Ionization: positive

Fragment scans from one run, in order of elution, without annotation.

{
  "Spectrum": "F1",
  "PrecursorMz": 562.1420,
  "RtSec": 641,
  "peak_list": [[95.0835,5],[143.0762,2],[145.1101,3],[149.1351,2],[163.1525,2],[172.9138,2],[298.3490,2],[301.1643,1],[341.0993,2],[349.1568,1],[363.1625,2],[413.3134,1],[472.0128,1],[473.2362,2],[516.4000,2],[524.8306,2],[546.5564,2],[559.7396,3],[562.1396,100]]
}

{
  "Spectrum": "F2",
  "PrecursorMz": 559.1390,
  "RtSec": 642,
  "peak_list": [[559.1423,100],[559.4280,1],[559.5865,1]]
}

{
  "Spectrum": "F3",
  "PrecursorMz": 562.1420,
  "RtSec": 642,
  "peak_list": [[91.0559,3],[157.1026,2],[264.0843,2],[264.2852,3],[312.3635,2],[329.1883,2],[354.0205,3],[366.8340,2],[367.8022,2],[384.9548,2],[385.8346,2],[415.3101,2],[453.1884,2],[477.3392,2],[487.1124,2],[508.2629,2],[517.4503,2],[521.2365,2],[546.1365,2],[562.1426,100]]
}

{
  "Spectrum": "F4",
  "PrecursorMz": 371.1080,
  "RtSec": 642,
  "peak_list": [[73.0493,93],[74.0499,6],[133.0161,17],[147.0726,7],[149.0527,6],[207.0393,12],[222.9407,9],[248.9921,32],[249.9974,12],[250.9758,96],[251.9706,18],[252.9540,26],[252.9801,6],[253.9554,8],[254.9527,6],[265.0255,32],[267.0067,100],[268.0077,25],[268.9870,24],[269.0139,6],[269.9854,13],[281.0602,21]]
}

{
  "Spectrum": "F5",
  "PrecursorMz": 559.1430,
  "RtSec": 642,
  "peak_list": [[549.2326,1],[559.1392,100]]
}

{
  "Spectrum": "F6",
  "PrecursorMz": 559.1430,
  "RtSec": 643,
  "peak_list": [[85.1026,1],[200.8071,1],[211.0186,1],[221.1030,1],[342.8703,1],[559.1422,100]]
}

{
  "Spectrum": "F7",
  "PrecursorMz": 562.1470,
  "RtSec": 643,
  "peak_list": [[80.9511,26],[87.0464,24],[91.0549,23],[105.0736,25],[105.0840,22],[122.1151,25],[131.0779,29],[136.1150,100],[230.1056,50],[271.2956,22],[309.1693,23],[392.2692,25],[410.3040,32],[506.3321,44],[520.3544,46],[523.3359,25]]
}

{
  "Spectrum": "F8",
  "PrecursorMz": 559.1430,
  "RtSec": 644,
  "peak_list": [[79.0570,4],[135.1205,8],[199.1010,1],[210.0437,2],[212.0678,2],[236.2383,2],[272.9801,2],[282.0601,2],[326.8333,2],[357.1483,3],[370.2866,2],[380.1806,2],[391.3734,3],[399.1507,2],[446.4279,2],[467.2331,2],[508.2807,2],[518.3042,2],[519.5004,2],[546.1346,2],[550.5825,6],[559.1475,100]]
}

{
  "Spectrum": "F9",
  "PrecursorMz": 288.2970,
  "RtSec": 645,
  "peak_list": [[51.9439,5],[71.0872,5],[71.0939,8],[79.0553,5],[88.0786,100],[91.0615,5],[102.0988,7],[106.0911,35],[112.0853,5],[124.0774,8],[130.0705,7],[133.1038,5],[137.0647,5],[137.0972,6],[138.9604,5],[141.9536,5],[147.1198,10],[148.0951,6],[159.0533,7],[206.9996,7],[240.9425,16],[270.2729,5]]
}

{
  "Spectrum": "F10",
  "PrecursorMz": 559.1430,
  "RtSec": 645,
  "peak_list": [[95.0900,5],[105.0730,4],[110.1125,4],[124.9462,4],[197.1104,8],[209.0355,9],[231.0912,4],[252.2712,5],[305.0777,4],[311.2160,4],[329.1499,5],[336.8641,5],[350.8928,7],[351.3644,8],[357.9647,6],[473.1661,7],[495.1665,10],[497.3839,5],[512.9191,5],[516.3237,5],[543.3324,4],[559.1410,100]]
}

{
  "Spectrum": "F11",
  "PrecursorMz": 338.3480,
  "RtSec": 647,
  "peak_list": [[55.0596,23],[67.0572,31],[69.0735,37],[79.0566,36],[81.0736,67],[83.0573,11],[83.0899,52],[84.0880,14],[91.0576,27],[93.0727,100],[95.0909,49],[97.0698,51],[97.1062,63],[100.0803,67],[107.0880,77],[109.1059,19],[111.1252,13],[121.1088,30],[128.1132,15],[135.1202,41],[139.1140,33],[190.0890,15]]
}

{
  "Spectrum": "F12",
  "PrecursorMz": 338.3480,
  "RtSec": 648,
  "peak_list": [[67.0579,16],[69.0739,72],[79.0574,17],[81.0702,63],[83.0865,57],[83.0942,23],[86.0638,20],[87.0693,15],[91.0583,55],[93.0729,100],[95.0883,77],[97.0677,21],[97.1052,100],[98.1072,23],[100.0798,26],[105.0716,17],[107.0886,56],[109.1059,21],[111.0810,21],[121.1047,31],[135.1210,30],[163.1524,15]]
}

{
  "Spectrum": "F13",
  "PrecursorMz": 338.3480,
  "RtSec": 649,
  "peak_list": [[67.0568,13],[69.0728,69],[72.0842,22],[77.0414,18],[79.0591,46],[81.0713,92],[83.0535,16],[83.0895,77],[91.0578,25],[93.0719,66],[95.0882,90],[96.0886,18],[97.0694,44],[97.1041,100],[100.0799,28],[107.0888,55],[109.1061,48],[111.0832,14],[121.1041,28],[125.1004,40],[135.1199,26],[149.1379,18]]
}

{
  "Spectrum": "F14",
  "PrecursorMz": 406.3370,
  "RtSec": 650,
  "peak_list": [[85.1019,4],[117.0719,5],[136.0745,11],[137.0790,10],[159.0893,4],[159.1028,5],[178.1269,5],[184.2043,6],[192.1397,14],[230.1323,5],[250.1943,5],[254.1627,5],[275.1162,6],[327.2678,4],[360.1976,4],[360.3286,100],[361.3195,5],[361.3486,14],[367.3080,6],[388.1184,5],[406.3314,5]]
}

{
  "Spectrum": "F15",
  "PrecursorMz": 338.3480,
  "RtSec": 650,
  "peak_list": [[67.0566,37],[69.0718,92],[71.0874,16],[79.0573,30],[81.0726,39],[82.0711,25],[83.0523,20],[83.0888,100],[84.0885,23],[91.0573,43],[93.0743,93],[95.0885,100],[97.0695,59],[97.1042,76],[100.0792,36],[107.0899,66],[109.1053,62],[111.0847,24],[111.1194,36],[114.1001,20],[121.1043,45],[135.1209,40]]
}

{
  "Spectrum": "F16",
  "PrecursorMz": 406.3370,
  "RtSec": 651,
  "peak_list": [[117.0686,18],[130.9910,9],[142.0829,6],[150.0953,5],[158.1155,6],[161.0488,9],[164.1100,6],[198.0816,6],[241.1378,11],[248.1604,5],[250.1740,7],[250.2590,5],[258.1941,5],[321.9936,5],[360.3272,100],[361.3393,11],[361.3737,5],[375.3446,9],[406.3354,18]]
}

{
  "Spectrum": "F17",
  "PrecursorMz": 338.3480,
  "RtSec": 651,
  "peak_list": [[67.0568,25],[69.0727,50],[71.0872,25],[72.0814,21],[79.0573,70],[81.0734,68],[83.0539,23],[83.0885,100],[84.0822,16],[91.0564,43],[93.0724,89],[95.0887,80],[97.0696,48],[97.1061,66],[107.0881,34],[109.1050,34],[111.0833,36],[114.0960,37],[121.1053,18],[125.1008,22],[135.1197,28],[149.1413,24]]
}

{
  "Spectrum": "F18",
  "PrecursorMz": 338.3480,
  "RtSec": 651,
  "peak_list": [[67.0594,14],[69.0737,31],[72.0851,12],[79.0570,32],[81.0708,47],[83.0887,100],[84.0855,21],[86.0639,14],[86.1004,13],[91.0576,25],[93.0724,50],[95.0897,63],[97.0684,31],[97.1050,63],[100.0795,18],[105.0725,17],[107.0895,26],[109.1041,29],[111.0836,10],[114.0955,14],[121.1062,50],[135.1189,23]]
}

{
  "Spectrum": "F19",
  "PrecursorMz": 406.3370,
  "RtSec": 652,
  "peak_list": [[116.0569,6],[119.0001,6],[121.0717,5],[137.0300,6],[164.1229,8],[216.9330,5],[236.2480,6],[239.1028,5],[245.1024,6],[250.1748,6],[271.0923,7],[304.1489,5],[339.3588,6],[354.9667,6],[360.3273,100],[361.3397,26],[368.0359,7],[406.3369,23]]
}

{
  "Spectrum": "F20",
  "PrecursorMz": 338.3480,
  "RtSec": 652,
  "peak_list": [[69.0723,46],[71.0873,17],[79.0570,57],[81.0732,68],[83.0515,13],[83.0891,92],[86.0628,27],[91.0574,30],[93.0741,69],[95.0891,100],[97.0673,34],[97.1035,55],[100.0793,17],[107.0877,68],[109.1013,44],[111.0838,27],[111.1218,22],[114.0953,13],[121.1022,36],[135.1208,25],[149.1375,16],[163.1532,16]]
}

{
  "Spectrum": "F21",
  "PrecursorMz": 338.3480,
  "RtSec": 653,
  "peak_list": [[67.0579,24],[69.0721,68],[71.0530,19],[77.0435,29],[79.0564,43],[81.0717,89],[83.0482,22],[83.0892,93],[85.1045,20],[91.0563,39],[93.0734,95],[95.0893,95],[97.0668,32],[97.1050,98],[100.0782,40],[107.0892,100],[109.1054,54],[111.0846,45],[111.1199,25],[121.1038,26],[125.0972,28],[135.1206,35]]
}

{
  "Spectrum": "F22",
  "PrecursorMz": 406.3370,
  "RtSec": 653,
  "peak_list": [[120.9810,5],[125.0006,9],[150.0927,5],[151.0931,12],[157.0910,7],[159.0823,11],[160.0337,5],[163.0442,18],[184.0745,10],[185.0806,6],[243.7514,6],[244.1241,5],[278.2156,5],[283.8713,5],[303.3227,5],[317.3251,15],[338.3528,20],[359.2191,5],[360.3291,100],[361.3353,25],[376.7902,7],[376.9793,5]]
}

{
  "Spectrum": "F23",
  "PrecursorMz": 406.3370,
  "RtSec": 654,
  "peak_list": [[58.0655,5],[92.9844,13],[95.0956,5],[109.1056,6],[116.0598,5],[123.9747,6],[124.9918,5],[127.0500,7],[150.0936,5],[151.0553,6],[184.8779,11],[192.1068,9],[193.0493,5],[194.8539,4],[284.2552,7],[295.1163,7],[308.1534,7],[341.2686,7],[360.3317,100],[361.3374,10],[362.3282,9],[406.3383,12]]
}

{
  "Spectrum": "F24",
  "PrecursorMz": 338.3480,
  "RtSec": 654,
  "peak_list": [[67.0584,21],[69.0734,45],[77.0430,13],[79.0566,32],[81.0740,56],[83.0883,100],[85.1026,18],[86.0639,14],[91.0580,31],[93.0727,69],[95.0895,90],[97.0676,39],[97.1051,67],[100.0784,21],[107.0879,36],[109.1033,54],[111.0867,26],[111.1194,14],[114.1288,12],[121.1049,50],[123.1202,14],[135.1210,55]]
}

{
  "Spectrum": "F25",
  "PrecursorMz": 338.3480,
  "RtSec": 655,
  "peak_list": [[69.0735,67],[71.0894,24],[79.0565,75],[81.0731,82],[83.0885,95],[86.0625,19],[86.0989,17],[91.0574,32],[93.0734,100],[95.0892,85],[97.0679,57],[97.1046,70],[100.0782,32],[107.0888,49],[109.1049,44],[111.0844,22],[114.0953,16],[121.1052,66],[123.1167,15],[135.1200,42],[149.1357,14],[296.3387,27]]
}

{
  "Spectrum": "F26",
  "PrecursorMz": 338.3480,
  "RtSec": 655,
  "peak_list": [[67.0565,17],[69.0724,52],[71.0895,16],[77.0422,15],[79.0580,36],[81.0734,89],[83.0517,14],[83.0886,100],[91.0602,19],[93.0730,77],[95.0879,97],[97.0675,56],[97.1046,50],[100.0798,20],[107.0893,57],[109.1041,28],[111.0834,23],[114.0931,25],[121.1047,37],[125.1001,27],[135.1208,28],[149.1367,14]]
}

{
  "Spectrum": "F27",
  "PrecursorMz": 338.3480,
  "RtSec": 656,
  "peak_list": [[69.0737,46],[77.0406,21],[79.0590,48],[81.0734,62],[83.0513,18],[83.0889,100],[85.1061,22],[86.0624,19],[91.0562,33],[93.0737,74],[95.0896,88],[97.0705,17],[97.1041,51],[107.0890,50],[109.1045,41],[111.0840,29],[111.1205,19],[114.0939,18],[121.1072,25],[123.1200,14],[149.1379,19],[296.3360,13]]
}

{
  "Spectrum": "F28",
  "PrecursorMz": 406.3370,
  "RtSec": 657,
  "peak_list": [[77.0393,13],[81.0255,11],[92.9858,10],[95.0924,5],[98.9935,8],[104.9895,9],[122.0587,8],[134.0618,9],[153.1367,5],[161.0465,6],[165.0009,6],[179.0487,5],[184.0665,5],[228.0714,5],[259.0783,12],[268.2935,21],[315.1706,9],[334.1411,7],[360.3289,100],[361.3303,42],[361.3717,7],[366.9539,17]]
}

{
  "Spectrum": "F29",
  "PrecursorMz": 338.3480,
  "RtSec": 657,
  "peak_list": [[67.0592,16],[69.0738,55],[79.0571,46],[81.0735,79],[83.0537,16],[83.0881,100],[86.1020,20],[91.0575,19],[93.0742,56],[95.0886,61],[97.0690,38],[97.1042,51],[100.0797,37],[107.0877,38],[109.1047,35],[111.0830,21],[114.0952,28],[121.1042,49],[122.1038,18],[123.1212,29],[135.1233,20],[163.1545,18]]
}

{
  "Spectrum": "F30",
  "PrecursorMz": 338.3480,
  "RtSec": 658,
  "peak_list": [[69.0728,54],[77.0437,18],[79.0579,33],[81.0731,59],[83.0886,100],[91.0569,43],[93.0730,96],[95.0888,75],[97.0674,43],[97.1037,78],[100.0769,23],[107.0873,95],[109.1032,42],[111.0857,17],[111.1196,25],[114.0950,16],[121.1048,38],[123.1208,26],[125.1019,16],[135.1209,52],[139.1145,16],[149.1369,16]]
}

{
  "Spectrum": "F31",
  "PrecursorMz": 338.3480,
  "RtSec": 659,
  "peak_list": [[69.0732,71],[71.0874,18],[77.0398,20],[79.0575,55],[81.0740,51],[83.0887,100],[86.0623,24],[86.0994,17],[91.0575,41],[93.0739,55],[95.0883,67],[97.0673,43],[97.1043,89],[100.0792,32],[107.0878,50],[109.1039,31],[111.0828,26],[111.1195,14],[114.0943,41],[121.1063,41],[123.1208,42],[135.1192,42]]
}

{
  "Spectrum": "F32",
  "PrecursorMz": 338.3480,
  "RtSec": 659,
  "peak_list": [[67.0578,13],[69.0717,26],[77.0413,10],[79.0566,18],[81.0730,59],[83.0514,13],[83.0881,100],[86.0623,16],[91.0573,21],[93.0724,60],[95.0898,60],[96.0920,11],[97.0690,31],[97.1025,46],[100.0790,24],[107.0881,41],[108.0913,9],[109.1044,34],[114.0957,11],[121.1061,43],[135.1208,32],[149.1352,11]]
}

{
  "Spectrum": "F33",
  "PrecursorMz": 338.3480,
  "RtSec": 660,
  "peak_list": [[67.0563,20],[69.0730,48],[77.0421,18],[79.0587,36],[81.0736,73],[83.0880,100],[86.0634,21],[91.0572,25],[91.1195,15],[93.0722,55],[95.0888,71],[97.0666,36],[97.1042,64],[100.0759,36],[107.0884,41],[109.1057,34],[111.1198,25],[114.0932,22],[121.1053,49],[125.0984,16],[135.1215,24],[149.1364,12]]
}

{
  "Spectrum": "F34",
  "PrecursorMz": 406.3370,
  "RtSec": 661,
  "peak_list": [[69.0720,8],[83.0821,7],[85.0649,6],[91.0538,6],[92.9842,5],[93.0746,6],[130.0540,7],[142.9831,5],[153.0814,6],[161.0474,16],[177.0538,5],[179.0695,6],[184.0820,5],[253.0590,5],[266.1790,6],[283.2859,5],[360.3298,100],[361.3272,16],[362.3487,6],[372.1903,6]]
}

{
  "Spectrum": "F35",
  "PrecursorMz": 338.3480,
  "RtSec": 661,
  "peak_list": [[65.0434,13],[67.0573,33],[69.0727,41],[71.0894,15],[79.0576,54],[81.0737,44],[83.0890,65],[85.1034,14],[91.0572,15],[91.0643,19],[93.0742,100],[95.0889,87],[97.0684,35],[97.1047,65],[100.0820,28],[107.0892,50],[109.1052,21],[111.0864,21],[111.1141,20],[121.1057,66],[125.1002,23],[135.1205,26]]
}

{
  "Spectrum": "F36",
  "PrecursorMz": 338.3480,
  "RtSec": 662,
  "peak_list": [[69.0743,58],[79.0579,54],[81.0734,65],[82.0660,18],[83.0891,63],[86.0658,21],[91.0584,49],[93.0729,81],[95.0894,92],[97.0672,48],[97.0748,19],[97.1050,100],[100.0780,32],[107.0891,62],[109.1039,50],[111.0821,22],[111.1184,19],[114.0932,18],[123.1230,14],[125.0980,20],[135.1195,22],[149.1447,14]]
}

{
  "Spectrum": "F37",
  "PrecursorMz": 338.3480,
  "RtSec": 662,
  "peak_list": [[67.0559,22],[69.0745,57],[77.0425,14],[79.0577,34],[81.0728,48],[83.0893,76],[86.0960,17],[91.0597,32],[93.0741,100],[95.0891,64],[97.0682,40],[97.1043,87],[100.0797,17],[100.1154,15],[105.0738,12],[107.0892,78],[109.1057,17],[111.0847,29],[111.1210,12],[114.0963,18],[121.1059,31],[135.1220,21]]
}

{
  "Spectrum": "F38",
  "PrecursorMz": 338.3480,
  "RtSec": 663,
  "peak_list": [[69.0723,57],[77.0435,18],[79.0571,25],[81.0731,63],[83.0888,100],[85.1055,19],[91.0577,52],[93.0742,69],[95.0882,77],[97.0684,36],[97.1048,88],[98.0748,19],[100.0800,25],[107.0904,48],[109.1060,31],[111.0835,62],[114.0969,36],[121.1048,55],[135.1226,27],[149.1399,25],[209.8890,20],[248.9926,17]]
}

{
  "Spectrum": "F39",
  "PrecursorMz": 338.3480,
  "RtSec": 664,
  "peak_list": [[69.0727,57],[77.0429,30],[79.0577,20],[81.0731,97],[83.0877,100],[85.1036,18],[93.0742,100],[95.0896,60],[97.0689,55],[97.1048,92],[100.0785,35],[107.0886,83],[111.0879,25],[121.1065,30],[135.1190,56],[149.1342,35],[192.9782,19],[249.9964,29],[250.9718,34],[265.0255,31],[280.2987,25],[281.0565,30]]
}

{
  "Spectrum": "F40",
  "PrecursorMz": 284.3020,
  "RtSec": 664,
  "peak_list": [[56.0651,6],[74.0639,21],[79.0556,10],[86.0621,10],[88.0772,100],[102.0945,73],[104.0743,6],[106.0876,19],[116.1056,7],[122.0688,10],[123.1114,6],[138.9552,23],[139.0864,6],[157.9673,6],[178.9605,15],[185.1360,6],[198.0898,22],[250.9735,8],[252.9552,13],[267.0925,6],[270.2760,12],[284.3032,38]]
}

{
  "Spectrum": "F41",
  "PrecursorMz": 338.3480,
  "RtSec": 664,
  "peak_list": [[69.0721,32],[79.0559,35],[81.0727,65],[83.0886,78],[91.0590,35],[93.0729,94],[95.0883,100],[97.0691,42],[97.1048,53],[107.0884,52],[109.1032,19],[111.0850,25],[111.1207,18],[114.0947,20],[121.1067,44],[125.0977,17],[135.1206,39],[248.9909,59],[249.9985,28],[265.0263,95],[281.0583,38],[282.0737,20]]
}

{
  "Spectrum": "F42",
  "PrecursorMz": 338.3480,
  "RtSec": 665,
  "peak_list": [[69.0738,30],[79.0593,29],[81.0736,45],[83.0903,53],[91.0561,27],[93.0705,57],[95.0885,67],[97.0673,49],[97.1034,85],[100.0788,36],[109.1036,45],[111.0844,43],[121.1063,28],[135.1226,40],[207.0347,34],[248.9944,90],[249.9885,40],[265.0257,100],[266.0149,40],[267.0279,26],[281.0584,57],[282.0578,41]]
}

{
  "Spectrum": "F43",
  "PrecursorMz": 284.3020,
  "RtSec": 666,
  "peak_list": [[70.0688,30],[71.0892,22],[74.0617,12],[78.0010,7],[79.0594,8],[81.0603,17],[83.0886,24],[85.1032,11],[86.0656,8],[88.0786,84],[93.0735,22],[100.0822,19],[102.0946,94],[106.0863,11],[111.0817,11],[116.1113,16],[130.1291,28],[182.9347,7],[205.0262,8],[248.9990,11],[268.2723,12],[284.2996,100]]
}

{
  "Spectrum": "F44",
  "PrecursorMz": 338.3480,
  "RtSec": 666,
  "peak_list": [[69.0726,12],[79.0571,13],[81.0725,36],[83.0885,41],[86.0587,12],[93.0721,29],[95.0897,25],[97.0687,24],[97.1024,27],[100.0778,12],[107.0911,22],[109.1036,13],[128.1082,11],[207.0352,18],[248.9940,100],[249.9943,43],[250.9868,17],[265.0252,72],[266.0216,21],[267.0247,22],[281.0561,53],[282.0564,15]]
}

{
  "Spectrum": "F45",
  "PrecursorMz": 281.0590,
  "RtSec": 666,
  "peak_list": [[71.0471,7],[79.0498,13],[83.0931,13],[85.1071,6],[88.0806,100],[94.0745,8],[99.0669,5],[102.0968,49],[116.1062,12],[116.1175,11],[124.0830,7],[130.1315,7],[132.0529,6],[134.1012,24],[144.1412,7],[149.0904,5],[158.1561,10],[178.9698,8],[200.1991,8],[210.1235,8],[248.9957,34],[249.9871,10]]
}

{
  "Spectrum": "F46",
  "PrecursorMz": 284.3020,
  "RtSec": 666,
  "peak_list": [[70.0665,7],[71.0891,13],[81.0706,20],[83.0870,5],[85.0601,14],[88.0784,100],[93.0745,8],[95.0883,5],[102.0941,28],[103.0965,6],[116.1102,12],[121.1085,6],[144.1451,16],[156.9723,8],[158.1626,5],[172.0715,6],[174.1898,5],[174.9744,5],[180.9676,6],[187.1611,7],[267.0225,10],[284.3016,100]]
}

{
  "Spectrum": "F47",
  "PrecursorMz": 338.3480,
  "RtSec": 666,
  "peak_list": [[67.0573,16],[69.0695,23],[81.0729,40],[83.0901,36],[91.0593,23],[93.0702,34],[95.0879,28],[97.0679,30],[97.1051,30],[105.0626,17],[107.0891,31],[121.1060,21],[135.1184,20],[191.0018,15],[205.0191,17],[207.0327,36],[248.9958,100],[249.9891,17],[265.0251,62],[266.0269,21],[281.0571,70],[282.0594,20]]
}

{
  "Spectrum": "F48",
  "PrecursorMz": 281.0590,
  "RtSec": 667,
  "peak_list": [[69.0722,20],[73.0485,13],[74.0634,16],[85.1093,10],[86.1022,9],[88.0778,100],[91.0655,7],[95.0909,17],[97.1013,11],[102.0941,37],[107.0948,13],[108.0855,11],[114.0891,7],[133.0143,36],[135.0007,8],[145.0769,11],[158.1504,17],[194.9927,8],[225.0096,17],[248.9932,14],[254.9261,12],[265.0122,11]]
}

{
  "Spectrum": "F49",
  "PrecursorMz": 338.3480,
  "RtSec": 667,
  "peak_list": [[69.0739,29],[79.0570,38],[81.0739,38],[83.0887,20],[91.0573,25],[93.0741,38],[95.0894,48],[97.0678,35],[97.1044,43],[100.0793,21],[107.0901,22],[109.1064,18],[111.1207,20],[121.1042,21],[135.1196,38],[207.0362,25],[248.9937,64],[265.0203,100],[266.0248,17],[267.0189,22],[281.0557,52],[282.0574,18]]
}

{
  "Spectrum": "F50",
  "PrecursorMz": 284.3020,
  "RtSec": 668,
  "peak_list": [[69.0725,6],[70.0683,8],[71.0489,7],[71.0602,6],[74.0676,12],[79.0602,6],[83.0890,15],[88.0782,100],[93.0695,8],[100.0815,8],[102.0964,45],[106.0883,35],[122.9584,8],[128.1098,6],[130.1264,6],[172.1683,14],[178.9716,7],[192.0117,11],[214.2172,28],[215.1147,7],[270.2836,29],[284.3053,30]]
}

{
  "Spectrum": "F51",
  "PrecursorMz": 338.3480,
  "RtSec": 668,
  "peak_list": [[67.0592,20],[69.0729,44],[79.0574,57],[81.0729,65],[83.0891,100],[86.0630,30],[93.0740,66],[95.0913,61],[97.0693,49],[97.1043,69],[107.0869,31],[109.1053,25],[111.0862,29],[121.1047,49],[139.1155,24],[207.0352,33],[248.9942,51],[265.0229,30],[266.0273,22],[281.0514,45],[283.0468,25],[296.3307,31]]
}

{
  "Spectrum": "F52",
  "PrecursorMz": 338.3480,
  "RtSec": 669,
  "peak_list": [[67.0594,25],[69.0730,49],[77.0399,20],[79.0581,64],[81.0744,42],[83.0886,100],[91.0584,32],[93.0724,84],[95.0877,40],[97.0692,23],[97.1039,85],[100.0815,28],[107.0863,83],[109.1025,45],[121.1064,43],[123.1223,20],[149.1383,35],[207.0413,36],[248.9949,48],[265.0215,90],[281.0628,29],[282.0526,22]]
}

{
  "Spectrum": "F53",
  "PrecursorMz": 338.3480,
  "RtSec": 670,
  "peak_list": [[67.0593,22],[69.0738,52],[79.0589,21],[81.0718,29],[83.0509,13],[83.0890,100],[84.0886,15],[91.0555,43],[93.0715,54],[94.0770,16],[95.0899,72],[97.1050,43],[100.0759,21],[100.1191,20],[107.0881,29],[121.1028,27],[135.1236,33],[248.9990,26],[250.9764,17],[265.0264,21],[268.0159,13],[296.3495,15]]
}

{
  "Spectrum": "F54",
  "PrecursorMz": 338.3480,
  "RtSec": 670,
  "peak_list": [[67.0582,20],[69.0726,49],[77.0434,18],[79.0591,66],[81.0720,44],[83.0898,100],[91.0554,35],[93.0738,54],[94.0739,14],[95.0887,42],[97.0669,54],[97.0976,13],[97.1051,37],[100.0792,21],[107.0891,43],[109.1020,26],[119.0899,13],[121.1059,18],[125.1062,15],[250.9741,17],[267.0109,17],[281.0582,17]]
}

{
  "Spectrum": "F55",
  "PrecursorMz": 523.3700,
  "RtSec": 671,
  "peak_list": [[88.0456,8],[95.0869,7],[117.0730,8],[121.9929,18],[124.9948,7],[168.1399,9],[171.1442,7],[173.0154,7],[201.1727,7],[209.0315,9],[211.0909,13],[241.1937,7],[254.2571,7],[267.0205,6],[269.8851,6],[300.0618,10],[307.8694,7],[313.2684,7],[327.9316,12],[443.8166,10],[470.2397,9],[523.3742,100]]
}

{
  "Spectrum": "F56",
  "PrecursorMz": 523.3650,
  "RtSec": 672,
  "peak_list": [[86.0603,5],[95.0918,6],[109.0669,6],[114.1269,6],[149.1444,13],[169.1069,6],[209.0241,13],[211.0993,38],[266.0423,7],[267.1235,15],[281.0651,7],[283.0534,7],[288.1668,6],[298.3565,22],[313.2755,6],[330.0238,7],[362.8677,14],[384.3337,11],[416.3246,6],[419.4210,6],[461.3545,9],[523.3726,100]]
}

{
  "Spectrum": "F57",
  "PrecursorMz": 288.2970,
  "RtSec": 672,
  "peak_list": [[70.0683,17],[72.0456,10],[72.0937,6],[85.1049,10],[88.0793,100],[102.0942,5],[106.0924,29],[132.0506,5],[134.0761,20],[140.9527,5],[145.0683,6],[151.1285,5],[157.9513,10],[158.9537,5],[167.0667,6],[174.0982,5],[182.0227,5],[186.0159,5],[227.2639,5],[248.0733,5],[252.9531,5],[288.2983,62]]
}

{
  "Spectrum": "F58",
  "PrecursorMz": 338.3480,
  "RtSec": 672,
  "peak_list": [[67.0534,19],[69.0727,23],[77.0434,34],[79.0580,15],[81.0730,100],[83.0882,79],[91.0587,15],[93.0718,56],[95.0877,26],[96.0940,11],[97.0690,64],[97.1032,61],[100.0799,32],[105.0729,17],[107.0878,52],[111.0822,22],[114.0956,27],[121.1076,27],[128.1092,12],[135.1205,31],[149.1368,25],[248.9962,12]]
}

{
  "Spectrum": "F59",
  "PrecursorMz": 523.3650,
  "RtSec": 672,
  "peak_list": [[81.0720,5],[88.0797,5],[135.1191,5],[137.0974,6],[147.0997,9],[165.1689,6],[169.1237,6],[211.0045,9],[240.1021,6],[249.9993,5],[282.0579,12],[283.0594,5],[308.2993,5],[313.2710,6],[324.1458,7],[339.8690,5],[341.3159,7],[384.9453,17],[387.1869,6],[399.1218,6],[442.1135,6],[523.3641,100]]
}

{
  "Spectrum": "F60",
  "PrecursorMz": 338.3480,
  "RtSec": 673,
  "peak_list": [[67.0575,18],[69.0733,58],[72.0873,11],[77.0430,15],[79.0587,29],[81.0750,32],[83.0899,41],[83.1018,13],[91.0571,27],[93.0749,52],[95.0881,100],[97.0665,23],[97.1036,27],[100.0784,37],[107.0874,11],[109.1045,53],[111.0907,18],[121.1010,35],[139.1131,9],[204.0868,17],[212.1959,13],[296.3428,16]]
}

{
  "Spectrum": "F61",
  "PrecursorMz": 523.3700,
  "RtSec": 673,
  "peak_list": [[73.0459,3],[123.1237,4],[147.0732,3],[199.1078,3],[211.1000,10],[226.0416,5],[228.0298,3],[229.0224,5],[245.1479,3],[270.3297,3],[271.3340,5],[276.1556,3],[313.2713,12],[313.2938,3],[328.9653,3],[388.9308,3],[392.2664,4],[422.2634,4],[455.1990,3],[455.7841,3],[481.2559,7],[523.3746,100]]
}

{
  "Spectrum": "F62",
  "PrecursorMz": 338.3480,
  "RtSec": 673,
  "peak_list": [[71.0884,26],[77.0423,14],[79.0580,41],[81.0739,18],[83.0522,14],[83.0859,40],[86.0643,18],[91.0526,33],[93.0736,81],[95.0896,100],[96.0898,17],[97.0681,47],[97.1057,41],[100.0758,14],[106.9070,18],[107.0898,53],[109.0857,14],[109.1035,37],[111.0841,28],[114.0947,19],[135.1203,29],[192.0405,15]]
}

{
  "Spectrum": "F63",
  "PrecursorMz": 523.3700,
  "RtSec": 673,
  "peak_list": [[115.0573,5],[121.0453,5],[124.0468,5],[139.9925,5],[154.9724,6],[165.1003,6],[178.1679,5],[209.0806,5],[211.0989,10],[240.2477,6],[281.0560,5],[285.2614,6],[296.3295,10],[298.3632,5],[315.7949,5],[327.3491,5],[327.9986,7],[386.3427,9],[393.2037,8],[444.9227,7],[487.3136,6],[523.3658,100]]
}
